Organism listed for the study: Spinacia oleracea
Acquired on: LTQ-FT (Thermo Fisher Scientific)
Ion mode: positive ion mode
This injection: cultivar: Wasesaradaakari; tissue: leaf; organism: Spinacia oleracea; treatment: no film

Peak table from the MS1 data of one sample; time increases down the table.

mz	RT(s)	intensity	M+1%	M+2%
649.396	2140	1.4e4	30	-
470.358	2142	9.2e3	-	-
378.030	2142	8.3e3	-	-
691.046	2144	1.7e4	-	-
460.706	2144	8.8e3	-	-
368.568	2144	7.5e3	-	-
381.036	2148	1.0e4	-	-
394.907	2149	9.4e3	-	-
460.724	2149	9.0e3	-	-
691.080	2153	1.5e4	-	-
552.865	2153	1.2e4	-	-
502.606	2153	9.4e3	-	-
439.358	2155	2.5e4	27	-
914.512	2155	2.4e4	58	-
897.487	2155	2.1e4	48	-
541.616	2155	1.2e4	-	-
765.444	2155	8.2e3	48	-
378.030	2157	7.4e3	-	-
614.250	2159	1.7e4	-	-
308.001	2159	1.2e4	-	-
460.692	2159	9.0e3	-	-
425.254	2159	8.6e3	-	-
394.910	2161	1.2e4	-	-
1461.437	2163	1.1e4	72	-
1455.996	2163	8.0e3	-	-
1461.769	2163	7.6e3	135	-
309.998	2165	1.6e4	-	-
614.261	2165	1.5e4	-	-
502.587	2165	1.0e4	-	-
921.384	2165	9.5e3	-	-
425.264	2165	9.3e3	-	-
249.206	2165	8.4e3	-	-
552.837	2167	1.4e4	-	-
789.753	2167	1.4e4	-	-
1382.035	2167	1.1e4	-	-
502.579	2167	9.4e3	-	-
394.879	2167	8.8e3	-	-
425.261	2167	8.4e3	-	-
394.888	2167	8.4e3	-	-
394.883	2167	7.9e3	-	-
691.052	2169	1.6e4	-	-
617.421	2169	8.4e3	-	-
551.854	2171	1.4e4	-	-
825.376	2173	8.6e3	-	-
1133.747	2175	1.4e4	27	-
378.030	2175	9.4e3	-	-
236.184	2177	2.8e4	-	-
381.036	2177	1.3e4	-	-
1335.737	2179	3.1e4	-	-
1485.770	2179	2.6e4	88	49
691.058	2179	2.1e4	-	-
699.358	2179	2.1e4	34	-
614.276	2179	2.0e4	-	-
1148.603	2179	1.7e4	107	-
552.852	2179	1.5e4	-	-
1382.075	2179	1.4e4	-	-
612.210	2179	1.2e4	-	-
715.332	2179	1.2e4	-	-
736.414	2179	1.1e4	-	-
747.430	2179	1.1e4	-	-
1026.489	2179	1.0e4	-	-
610.213	2179	8.9e3	58	-
791.388	2181	1.5e4	-	-
614.297	2181	1.2e4	-	-
1499.749	2181	1.1e4	-	-
382.030	2181	1.0e4	-	-
1458.488	2181	8.9e3	-	-
368.572	2181	8.0e3	-	-
691.071	2183	2.3e4	-	-
614.287	2183	2.1e4	-	-
789.792	2183	1.8e4	-	-
552.859	2183	1.7e4	-	-
309.998	2183	1.6e4	-	-
1105.696	2183	1.6e4	-	-
1382.102	2183	1.5e4	-	-
921.422	2183	1.3e4	-	-
394.908	2183	1.3e4	-	-
809.367	2183	1.1e4	-	-
368.576	2183	1.1e4	-	-
766.404	2183	8.3e3	-	-
733.381	2183	7.7e3	-	-
425.278	2185	1.3e4	-	-
882.413	2185	8.2e3	-	-
1232.624	2185	8.2e3	-	-
1233.294	2185	7.5e3	-	-
1232.958	2185	7.3e3	-	-
823.346	2187	1.5e4	44	-
883.434	2187	8.8e3	44	-
1214.616	2187	8.3e3	77	-
810.077	2187	7.8e3	-	-
368.579	2189	8.3e3	-	-
266.233	2191	1.5e4	-	-
508.341	2191	1.3e4	-	-
249.206	2194	2.1e4	-	-
614.264	2194	1.3e4	-	-
1215.115	2194	7.9e3	-	-
404.207	2198	2.7e4	-	-
236.184	2198	2.3e4	-	-
790.382	2198	1.6e4	-	-
258.279	2198	1.5e4	-	-
621.355	2198	9.1e3	-	-
995.456	2200	1.6e4	55	-
766.206	2200	1.3e4	-	-
551.854	2200	9.6e3	49	-
736.291	2200	7.4e3	-	-
787.606	2202	8.3e3	-	-
350.117	2204	2.6e4	23	-
541.615	2204	7.9e3	-	-
541.282	2207	2.1e4	-	-
614.308	2207	1.2e4	-	-
798.466	2207	7.9e3	-	-
691.072	2211	1.8e4	-	-
614.291	2211	1.7e4	-	-
552.863	2211	1.6e4	-	-
963.545	2211	9.8e3	-	-
1095.568	2213	2.7e4	57	-
325.238	2213	2.2e4	-	-
836.403	2213	1.0e4	-	-
1053.560	2213	9.7e3	152	-
382.030	2213	7.8e3	-	-
1180.687	2215	1.8e4	67	-
1133.747	2215	1.1e4	-	-
376.033	2215	7.5e3	-	-
1163.661	2217	2.3e4	81	-
425.259	2217	1.8e4	-	-
394.886	2217	1.7e4	-	-
309.998	2217	1.7e4	-	-
761.443	2217	1.4e4	-	-
691.026	2217	1.1e4	-	-
394.879	2217	1.0e4	-	-
551.426	2217	9.9e3	-	-
378.030	2217	8.2e3	-	-
1382.075	2219	2.7e4	-	-
921.406	2219	2.6e4	-	-
1105.675	2219	2.6e4	-	-
236.184	2219	2.5e4	-	-
1148.602	2219	2.2e4	108	-
308.001	2219	1.9e4	-	-
715.332	2219	1.1e4	-	-
1104.709	2219	1.0e4	-	-
394.895	2221	3.0e4	-	-
502.590	2221	2.8e4	-	-
425.270	2221	2.7e4	-	-
460.709	2221	2.5e4	-	-
736.413	2221	2.5e4	47	-
502.582	2221	2.1e4	-	-
368.568	2221	2.1e4	-	-
497.311	2221	1.6e4	-	-
1026.483	2221	1.6e4	-	-
368.563	2221	1.5e4	-	-
747.429	2221	1.4e4	56	-
381.036	2221	1.2e4	-	-
766.404	2221	9.1e3	-	-
325.208	2221	8.6e3	-	-
359.743	2221	7.4e3	-	-
861.361	2222	2.4e4	51	-
921.385	2222	2.2e4	-	-
394.888	2222	2.2e4	-	-
425.263	2222	2.0e4	-	-
694.381	2222	1.7e4	49	-
502.599	2222	1.6e4	-	-
963.296	2222	1.6e4	71	-
1052.409	2222	1.5e4	-	-
460.716	2222	1.4e4	-	-
394.899	2222	1.3e4	-	-
812.419	2222	1.3e4	-	-
311.995	2222	1.1e4	-	-
325.210	2222	1.1e4	-	-
368.575	2222	1.0e4	-	-
425.287	2222	9.0e3	-	-
223.508	2222	7.5e3	-	-
253.089	2224	2.3e4	-	-
425.274	2228	1.8e4	-	-
963.047	2228	1.3e4	-	-
1126.690	2231	9.2e3	-	-
826.424	2231	7.7e3	-	-
470.358	2231	7.6e3	-	-
350.117	2234	2.4e4	-	-
962.794	2234	9.0e3	-	-
552.843	2236	1.6e4	-	-
963.544	2236	1.1e4	-	-
541.275	2236	7.5e3	-	-
308.001	2238	1.8e4	-	-
502.575	2240	1.0e4	-	-
368.558	2240	8.5e3	-	-
394.879	2240	8.5e3	-	-
541.617	2240	8.3e3	-	-
552.829	2242	1.6e4	-	-
789.751	2242	1.4e4	-	-
460.693	2242	1.0e4	-	-
614.270	2245	1.4e4	-	-
470.358	2245	8.7e3	-	-
614.243	2247	1.5e4	-	-
552.820	2247	1.2e4	-	-
1053.561	2247	1.1e4	126	-
962.564	2247	9.3e3	-	-
425.250	2247	8.3e3	-	-
253.086	2249	1.6e4	-	-
1095.567	2249	1.2e4	61	-
325.238	2249	1.1e4	-	-
